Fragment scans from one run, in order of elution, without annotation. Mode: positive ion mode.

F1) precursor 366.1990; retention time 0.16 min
88.1132 ... 3618
127.0842 ... 324
201.0477 ... 1157
223.0674 ... 316
223.1078 ... 1310
265.1368 ... 492
279.0917 ... 10000
282.1763 ... 508
282.1945 ... 305
324.1910 ... 408
349.1923 ... 353
366.2002 ... 6797

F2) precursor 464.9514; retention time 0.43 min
136.9398 ... 5576
152.0725 ... 653
186.9974 ... 458
202.9700 ... 1175
218.9427 ... 4426
234.9144 ... 684
236.1441 ... 429
252.0453 ... 531
269.1298 ... 549
284.9716 ... 2924
285.1113 ... 4210
300.9483 ... 10000
367.0548 ... 641
367.0868 ... 427
367.1512 ... 427
378.1087 ... 434
382.9438 ... 1808
383.0689 ... 1910
383.1500 ... 655
404.9653 ... 337
405.0732 ... 337
408.2183 ... 676
424.0415 ... 345
447.3234 ... 472
464.9527 ... 9819

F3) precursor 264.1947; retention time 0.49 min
55.0210 ... 1986
58.0676 ... 1893
59.0522 ... 1819
73.0292 ... 430
113.0598 ... 10000
117.0914 ... 866
131.0702 ... 748
139.0754 ... 620
157.0866 ... 485
175.1320 ... 541
189.1108 ... 558
229.1437 ... 477
247.0788 ... 346
247.1535 ... 9004
264.1932 ... 7427

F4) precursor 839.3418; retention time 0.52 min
425.1358 ... 3523
453.1664 ... 10000
839.3370 ... 1196

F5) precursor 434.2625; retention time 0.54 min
107.0852 ... 431
119.0856 ... 4053
120.0891 ... 2751
121.0924 ... 715
135.0802 ... 1616
136.0837 ... 1166
137.0862 ... 444
282.1419 ... 494
283.1436 ... 620
416.2147 ... 343
417.2173 ... 10000

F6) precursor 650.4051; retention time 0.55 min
119.0857 ... 558
203.1404 ... 207
219.1744 ... 6479
387.1819 ... 200
415.2097 ... 2440
432.2379 ... 787
650.4034 ... 10000

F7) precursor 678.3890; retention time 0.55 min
119.0858 ... 2010
135.0832 ... 375
247.1515 ... 508
264.1885 ... 1445
281.1422 ... 528
415.2100 ... 10000
432.2333 ... 4851
437.1949 ... 1438
438.2014 ... 1248
440.2086 ... 489
453.1643 ... 595
454.1796 ... 348
536.1639 ... 486
618.1943 ... 695

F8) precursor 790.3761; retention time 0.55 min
105.0699 ... 567
121.0651 ... 395
267.1233 ... 870
387.1819 ... 10000
404.2061 ... 5620
415.2122 ... 707
453.1681 ... 407
790.3846 ... 2827

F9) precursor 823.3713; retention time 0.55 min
409.1616 ... 2400
437.1925 ... 10000
823.3626 ... 2659

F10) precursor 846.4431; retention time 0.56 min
119.0853 ... 1522
135.0801 ... 687
281.1380 ... 1483
295.1176 ... 496
397.2004 ... 516
415.2098 ... 10000
432.2362 ... 5303
846.4386 ... 1860

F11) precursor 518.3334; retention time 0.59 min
102.1288 ... 2571
103.1324 ... 904
104.1084 ... 572
119.0880 ... 335
415.2177 ... 546
477.1335 ... 10000
483.3145 ... 326
501.3146 ... 325
518.3367 ... 7915

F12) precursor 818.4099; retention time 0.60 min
119.0862 ... 1064
281.1393 ... 528
387.1809 ... 2603
404.2065 ... 1498
415.2122 ... 10000
432.2388 ... 4854
818.4114 ... 2778

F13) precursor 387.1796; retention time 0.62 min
77.0410 ... 404
79.0547 ... 351
93.0709 ... 410
105.0703 ... 10000
119.0497 ... 517
121.0648 ... 1928
129.0561 ... 381
133.0634 ... 393
147.0661 ... 389
175.0149 ... 2571
231.0782 ... 530
267.1261 ... 868
275.0663 ... 578
331.1304 ... 6415
369.2101 ... 377

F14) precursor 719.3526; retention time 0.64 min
416.2133 ... 379
433.2400 ... 360
437.1937 ... 10000
453.1654 ... 1023
479.1347 ... 1042
719.3547 ... 1597

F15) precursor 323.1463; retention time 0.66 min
86.0988 ... 226
87.1011 ... 209
88.1127 ... 139
151.0539 ... 172
235.1803 ... 1103
236.1849 ... 2441
251.1272 ... 568
305.2473 ... 109
306.1678 ... 164
323.1467 ... 10000

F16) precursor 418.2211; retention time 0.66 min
91.0537 ... 147
108.0911 ... 129
118.0744 ... 136
119.0854 ... 4255
120.0892 ... 4192
121.0930 ... 1194
134.0727 ... 131
135.0806 ... 441
136.0851 ... 475
137.0877 ... 206
283.1398 ... 220
284.1430 ... 163
383.2591 ... 143
400.2084 ... 240
401.1905 ... 146
401.2039 ... 167
418.2190 ... 10000

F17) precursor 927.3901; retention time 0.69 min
453.1587 ... 1237
513.1782 ... 10000
867.3590 ... 3225
927.3806 ... 4844

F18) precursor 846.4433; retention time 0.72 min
119.0857 ... 1268
135.0806 ... 544
281.1388 ... 1272
295.1184 ... 381
397.2014 ... 412
415.2105 ... 10000
432.2372 ... 3960
846.4391 ... 1393

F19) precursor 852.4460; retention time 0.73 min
437.1927 ... 10000
438.1972 ... 9888

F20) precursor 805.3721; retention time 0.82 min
391.1736 ... 1096
437.1936 ... 10000
805.3683 ... 2947

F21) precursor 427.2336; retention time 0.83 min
59.0624 ... 2198
89.1181 ... 77
119.0836 ... 209
177.1139 ... 109
224.1683 ... 123
226.1167 ... 123
283.1709 ... 276
284.1759 ... 300
344.9799 ... 203
363.3268 ... 209
367.1030 ... 105
410.2888 ... 222
427.2354 ... 10000

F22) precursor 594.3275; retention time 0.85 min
88.1141 ... 1076
102.1296 ... 170
184.0741 ... 83
409.2183 ... 55
534.1619 ... 63
538.2679 ... 1035
577.1286 ... 65
577.2518 ... 293
577.3151 ... 122
592.4429 ... 66
594.3312 ... 10000

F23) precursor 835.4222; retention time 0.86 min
421.2169 ... 10000
437.1931 ... 4675
835.4128 ... 5830

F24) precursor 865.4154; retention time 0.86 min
433.1823 ... 380
434.1747 ... 337
437.1925 ... 4519
451.1520 ... 1415
451.2079 ... 10000
453.1661 ... 2390
865.4131 ... 4875

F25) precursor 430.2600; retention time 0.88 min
88.1133 ... 2520
119.0858 ... 384
133.0648 ... 10000
151.0793 ... 378
251.1284 ... 6143
263.1303 ... 1143
279.1246 ... 3018
385.1978 ... 897
395.1894 ... 712
413.1952 ... 4971
430.2574 ... 9785

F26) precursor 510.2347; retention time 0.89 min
275.0672 ... 355
331.1303 ... 2490
338.0332 ... 361
377.0933 ... 1281
387.1930 ... 1329
394.0924 ... 382
395.1025 ... 3528
433.1540 ... 2134
450.1540 ... 454
451.1646 ... 10000
457.3671 ... 376
475.3831 ... 361
493.2115 ... 9263
493.3808 ... 396

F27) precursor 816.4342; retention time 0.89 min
119.0861 ... 952
133.0654 ... 1033
251.1288 ... 5845
281.1404 ... 805
385.2024 ... 3774
402.2267 ... 3545
415.2105 ... 10000
432.2398 ... 3792
439.2511 ... 505
457.2503 ... 361
474.2892 ... 561
816.4301 ... 3262

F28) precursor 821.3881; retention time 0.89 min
407.1833 ... 8657
437.1941 ... 10000
453.1692 ... 445
821.3835 ... 4255

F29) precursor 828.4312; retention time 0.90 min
119.0863 ... 1621
263.1278 ... 1981
281.1409 ... 308
397.2004 ... 10000
414.2289 ... 9277
415.2111 ... 4106
432.2396 ... 2054
437.1936 ... 523
438.1929 ... 389
460.2714 ... 762
828.4329 ... 3147

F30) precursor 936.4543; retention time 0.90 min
119.0860 ... 862
281.1400 ... 1179
393.0882 ... 784
397.2068 ... 353
415.2113 ... 10000
432.2354 ... 3037
437.1992 ... 901
449.1489 ... 5771
451.1694 ... 327
459.1733 ... 330
505.2237 ... 1523
522.1716 ... 1056
522.2369 ... 3091
874.3518 ... 683
919.5204 ... 311
936.4425 ... 6416

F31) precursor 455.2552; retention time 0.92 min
59.0632 ... 2144
119.0879 ... 271
120.0908 ... 146
384.3184 ... 92
402.3125 ... 101
420.3168 ... 93
438.2401 ... 575
455.2541 ... 10000

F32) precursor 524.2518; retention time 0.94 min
331.1307 ... 1121
377.0923 ... 617
387.1947 ... 628
395.1023 ... 2639
433.1528 ... 676
451.1644 ... 10000
507.2290 ... 812

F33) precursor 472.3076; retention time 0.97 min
59.0634 ... 376
74.0985 ... 1005
88.0790 ... 407
88.1137 ... 10000
95.0501 ... 466
102.1299 ... 495
119.0859 ... 2865
133.0646 ... 1302
153.0907 ... 675
171.0967 ... 451
293.1395 ... 819
295.2250 ... 1099
303.1584 ... 1801
303.2295 ... 446
317.2932 ... 416
321.1686 ... 957
335.2974 ... 550
345.2769 ... 599
391.3297 ... 726
409.3379 ... 563
409.3685 ... 450
419.3517 ... 979
427.2125 ... 6438
436.3549 ... 488
437.2454 ... 535
437.3387 ... 1698
455.3318 ... 594
455.3689 ... 1293

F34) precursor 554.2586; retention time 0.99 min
195.0425 ... 656
369.0491 ... 421
425.1111 ... 3311
465.3866 ... 365
481.1740 ... 10000
483.3843 ... 403
501.3908 ... 606
519.4005 ... 1851
537.1669 ... 334
537.2383 ... 693
537.4120 ... 1575

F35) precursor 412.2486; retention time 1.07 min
55.0621 ... 269
83.0877 ... 750
88.1142 ... 282
100.1131 ... 7793
133.0623 ... 497
199.1082 ... 303
245.1188 ... 771
313.1420 ... 332
349.1832 ... 351
352.1835 ... 352
359.2855 ... 294
359.3045 ... 254
377.3114 ... 391
395.1979 ... 1013
395.3146 ... 293
412.2510 ... 10000

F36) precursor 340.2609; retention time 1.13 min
74.0977 ... 10000
340.2621 ... 9194

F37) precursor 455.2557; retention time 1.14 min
59.0629 ... 5190
119.0833 ... 417
337.2076 ... 194
395.3486 ... 228
401.3448 ... 582
419.3346 ... 384
419.3538 ... 162
455.2512 ... 10000

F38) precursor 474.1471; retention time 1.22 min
59.0637 ... 654
119.0852 ... 317
253.0634 ... 587
254.9609 ... 422
377.0540 ... 329
377.3242 ... 361
415.2074 ... 428
417.0869 ... 3047
417.1143 ... 383
433.1205 ... 10000
457.2589 ... 536
474.1474 ... 3660

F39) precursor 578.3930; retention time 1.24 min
184.0728 ... 1628
451.1645 ... 304
502.3286 ... 654
520.3387 ... 10000
578.3928 ... 1309

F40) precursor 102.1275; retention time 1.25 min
58.0683 ... 286
60.0478 ... 4224
60.0842 ... 2327
74.0980 ... 289
102.1297 ... 10000

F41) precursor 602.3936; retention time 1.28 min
184.0733 ... 1110
526.3300 ... 610
544.3408 ... 10000
602.3929 ... 1230

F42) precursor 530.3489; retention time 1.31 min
88.1141 ... 1495
100.1117 ... 757
103.0406 ... 521
119.0858 ... 472
157.0483 ... 406
161.1307 ... 496
203.1805 ... 575
245.2268 ... 1028
253.2526 ... 480
263.2401 ... 881
269.2254 ... 548
281.2482 ... 3518
299.2528 ... 519
317.2710 ... 2010
330.2756 ... 598
389.2684 ... 10000
431.1787 ... 754
471.2417 ... 901
471.2704 ... 760
477.3948 ... 514
479.1852 ... 848
483.2547 ... 848
495.4024 ... 700
513.2723 ... 308
513.4121 ... 892
520.3459 ... 569

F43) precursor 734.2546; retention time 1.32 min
616.1764 ... 10000
674.2252 ... 1674
734.2484 ... 1036

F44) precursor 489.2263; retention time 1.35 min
59.0624 ... 2472
105.0718 ... 168
119.0867 ... 239
120.0937 ... 98
133.0665 ... 223
134.0693 ... 189
177.1261 ... 119
223.0490 ... 133
249.1097 ... 563
250.1164 ... 141
375.1102 ... 230
375.1317 ... 288
416.2178 ... 273
418.3732 ... 182
426.3710 ... 123
431.1689 ... 834
472.2563 ... 356
472.2865 ... 323
472.3923 ... 194
489.2258 ... 10000

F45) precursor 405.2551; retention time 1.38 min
111.0072 ... 2066
129.0177 ... 8795
130.0212 ... 3835
131.0224 ... 3766
139.0022 ... 5718
140.0051 ... 2658
141.0067 ... 3149
157.0126 ... 3648
158.0179 ... 2021
159.0170 ... 2485
185.0800 ... 7605
186.0850 ... 5581
187.0871 ... 6451
213.0755 ... 1560
214.0771 ... 1629
215.0790 ... 1876
217.0378 ... 1967
218.0349 ... 1460
219.0403 ... 2787
259.1566 ... 2063
260.1573 ... 3280
261.1604 ... 5370
271.1451 ... 1224
274.1052 ... 1517
275.1024 ... 3215
330.1679 ... 2954
331.1666 ... 10000
363.2289 ... 6234

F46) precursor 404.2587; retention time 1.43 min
68.9994 ... 325
111.0076 ... 1812
112.0117 ... 726
129.0183 ... 10000
130.0215 ... 3601
139.0025 ... 5928
140.0057 ... 2588
157.0129 ... 4478
158.0164 ... 2209
185.0811 ... 8789
186.0839 ... 7100
213.0752 ... 1956
214.0781 ... 1832
217.0344 ... 2991
218.0363 ... 2213
259.1537 ... 3035
260.1572 ... 5537
269.1368 ... 680
270.1421 ... 1329
273.0969 ... 2194
274.1002 ... 3320
288.1522 ... 491
329.1578 ... 2859
330.1630 ... 8862
361.2219 ... 654
362.2257 ... 5176

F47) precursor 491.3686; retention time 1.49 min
88.1131 ... 4089
89.1160 ... 1113
491.3614 ... 10000

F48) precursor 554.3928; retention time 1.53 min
184.0728 ... 1426
478.3301 ... 714
496.3406 ... 10000
554.3945 ... 1302

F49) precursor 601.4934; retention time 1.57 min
89.0607 ... 1544
133.0864 ... 2991
134.0883 ... 755
177.1122 ... 1634
178.1157 ... 630
221.1391 ... 440
327.2045 ... 361
371.2294 ... 444
372.2323 ... 552
415.2538 ... 7030
416.2572 ... 10000
460.2518 ... 398
519.3260 ... 1158
584.4446 ... 2129
599.5631 ... 317

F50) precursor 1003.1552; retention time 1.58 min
104.1079 ... 68
459.2428 ... 76
496.3395 ... 676
497.3418 ... 203
510.3480 ... 67
518.3199 ... 406
519.3159 ... 60
519.3320 ... 53
755.4819 ... 73
911.5652 ... 60
991.6690 ... 1193
992.6717 ... 1144
999.9431 ... 52
1003.1567 ... 10000

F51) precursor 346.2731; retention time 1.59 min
57.0732 ... 147
79.0563 ... 124
98.9841 ... 1719
115.1207 ... 179
121.0985 ... 138
135.1237 ... 226
145.0998 ... 234
157.0920 ... 313
169.1572 ... 145
173.1270 ... 274
174.9934 ... 901
176.9904 ... 695
198.0643 ... 117
199.1025 ... 235
201.1671 ... 118
245.1580 ... 174
250.9946 ... 387
251.0072 ... 573
252.9975 ... 742
253.0199 ... 133
284.0247 ... 211
287.1490 ... 141
302.0238 ... 217
311.2676 ... 147
329.0065 ... 2996
329.0774 ... 227
329.1306 ... 202
346.2744 ... 10000

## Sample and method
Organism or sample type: Homo sapiens
Sample: clinical group: scleroderma with PAH; treatment: rest; material: plasma; method: reversed-phase LC-MS, positive mode, QTOF
Title: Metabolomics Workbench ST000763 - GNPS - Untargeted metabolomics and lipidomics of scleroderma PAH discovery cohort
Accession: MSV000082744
